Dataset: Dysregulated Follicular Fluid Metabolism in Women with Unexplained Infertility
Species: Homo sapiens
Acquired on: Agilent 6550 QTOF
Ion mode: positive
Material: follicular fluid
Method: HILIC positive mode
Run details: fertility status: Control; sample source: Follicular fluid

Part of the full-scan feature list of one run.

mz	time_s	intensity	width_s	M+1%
622.9999	1227	2.0e3	201	-
678.9603	1227	2.0e3	167	-
283.1718	1227	1.8e3	58	-
796.4128	1227	1.3e3	59	-
328.0973	1227	1.3e3	149	-
269.1182	1227	1.2e3	53	-
447.1281	1231	2.5e3	191	-
680.9574	1231	2.2e3	191	-
798.4093	1231	1.6e3	135	-
377.1331	1231	1.2e3	90	-
227.1198	1231	1.2e3	58	-
356.2823	1231	1.2e3	32	-
226.1096	1231	1.1e3	22	-
798.8707	1231	1.1e3	107	-
849.7620	1231	1.1e3	36	-
293.0165	1236	4.9e3	223	-
266.1075	1236	1.6e3	31	-
356.1649	1236	1.4e3	50	-
642.7624	1236	1.3e3	84	-
335.1809	1236	1.2e3	49	-
611.6202	1240	1.3e3	90	-
459.1835	1240	1.2e3	22	-
541.4455	1240	1.2e3	94	-
814.6252	1245	4.5e3	200	-
291.0869	1245	1.6e3	244	-
380.2159	1245	1.3e3	50	-
716.5443	1245	1.1e3	50	-
758.5628	1249	2.0e3	242	60
458.3461	1249	1.5e3	189	-
284.3282	1254	1.4e3	84	-
737.5386	1254	1.3e3	168	-
260.0930	1254	1.2e3	45	-
295.0143	1263	2.0e3	210	-
277.1066	1263	1.8e3	67	-
161.0604	1267	2.2e3	72	-
638.6459	1267	2.1e3	229	-
367.1369	1267	1.5e3	122	-
545.1670	1272	2.6e3	206	-
426.2136	1272	1.3e3	63	-
355.1638	1276	3.5e3	202	-
310.1448	1276	1.8e3	230	-
269.1019	1276	1.6e3	45	-
412.2084	1276	1.5e3	86	-
747.5623	1276	1.2e3	67	-
512.4991	1276	1.1e3	42	-
213.0947	1281	1.7e3	112	-
542.8205	1281	1.4e3	54	-
568.5668	1281	1.3e3	27	-
398.1988	1281	1.3e3	27	-
595.3660	1281	1.1e3	36	-
417.1753	1281	1.1e3	54	-
848.7619	1281	1.0e3	36	-
247.1053	1285	1.2e3	36	-
749.5105	1285	1.1e3	72	-
367.1669	1290	1.2e3	143	-
325.1745	1294	1.4e3	176	-
400.3854	1299	1.3e3	118	-
814.3838	1299	1.1e3	36	-
709.4927	1299	9.9e2	31	-
308.9904	1303	1.6e3	72	-
191.1272	1303	1.4e3	69	-
353.0574	1303	1.2e3	40	-
426.9038	1303	1.2e3	45	-
678.4762	1303	1.2e3	77	-
424.9067	1303	1.1e3	41	-
153.0643	1303	1.1e3	22	-
191.1515	1308	2.1e3	54	-
430.1876	1308	2.0e3	100	-
185.1287	1308	1.5e3	63	-
116.0693	1308	1.4e3	49	-
418.1683	1308	1.3e3	45	-
288.9406	1321	7.8e3	18	-
309.0291	1321	6.8e3	18	-
326.8963	1321	5.1e3	23	-
589.2182	1321	4.4e3	23	-
352.0688	1321	2.7e3	27	-
352.9896	1321	2.6e3	18	-
324.0737	1321	2.1e3	18	-
127.1266	1321	1.8e3	27	-
258.2762	1321	1.5e3	91	-
366.0835	1321	1.4e3	18	-
366.0521	1321	1.1e3	41	-
155.1159	1321	1.1e3	31	-
759.1690	1326	2.7e3	32	-
224.1235	1326	2.3e3	27	-
859.2535	1330	1.8e3	52	-
416.1730	1330	1.5e3	64	-
517.3656	1330	1.4e3	18	-
601.4663	1330	1.4e3	56	-
404.1476	1330	1.3e3	27	-
716.5451	1330	1.3e3	46	-
311.1235	1335	5.5e3	24	-
339.3695	1335	4.6e3	46	-
294.3122	1335	1.9e3	56	-
313.3556	1335	1.7e3	28	-
247.1078	1335	1.3e3	33	-
363.3074	1335	1.3e3	46	-
281.1487	1339	2.3e3	128	-
401.1496	1339	1.8e3	24	-
903.2909	1339	1.3e3	34	-
